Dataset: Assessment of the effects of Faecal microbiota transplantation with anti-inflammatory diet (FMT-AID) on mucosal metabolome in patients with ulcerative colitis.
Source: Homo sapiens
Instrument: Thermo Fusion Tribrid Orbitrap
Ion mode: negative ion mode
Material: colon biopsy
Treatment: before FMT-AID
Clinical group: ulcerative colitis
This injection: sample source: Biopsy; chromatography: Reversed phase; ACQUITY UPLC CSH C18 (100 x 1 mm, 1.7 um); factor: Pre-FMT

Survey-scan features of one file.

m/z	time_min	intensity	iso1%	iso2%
315.8847	1.79	1.9e4	-	-
197.7784	1.79	1.6e4	-	-
317.8818	1.79	1.3e4	-	-
188.9076	1.79	1.2e4	-	-
121.9439	1.79	1.1e4	-	-
310.9788	1.79	9.8e3	-	-
213.8734	1.79	9.8e3	-	-
238.0255	1.79	8.9e3	-	-
270.9605	1.79	8.7e3	-	-
156.9157	1.79	8.2e3	-	-
223.0461	1.79	6.3e3	-	-
279.9081	1.82	8.5e4	-	-
173.0050	1.82	6.9e4	-	-
125.8731	1.82	4.0e4	-	-
248.9786	1.82	3.9e4	-	-
286.9255	1.82	3.6e4	-	-
288.9225	1.82	3.1e4	-	-
281.9052	1.82	3.0e4	-	-
192.9900	1.82	2.6e4	-	-
250.9489	1.82	2.5e4	-	-
177.8448	1.82	2.5e4	-	-
181.0367	1.82	2.2e4	-	-
252.9458	1.82	1.7e4	-	-
237.9358	1.82	1.6e4	-	-
250.9756	1.82	1.4e4	-	-
165.8439	1.82	1.1e4	-	-
264.9812	1.82	9.5e3	-	-
180.8596	1.82	7.5e3	-	-
95.0250	1.82	6.8e3	-	-
136.0282	1.85	3.1e4	-	-
119.9469	1.85	3.1e4	-	-
161.8498	1.85	3.1e4	-	-
163.8469	1.85	2.9e4	-	-
203.8444	1.85	2.9e4	-	-
219.8455	1.85	2.8e4	-	-
203.0187	1.85	2.6e4	-	-
91.0132	1.85	2.1e4	-	-
92.0252	1.85	1.9e4	-	-
135.0343	1.85	1.6e4	-	-
135.0142	1.85	1.3e4	-	-
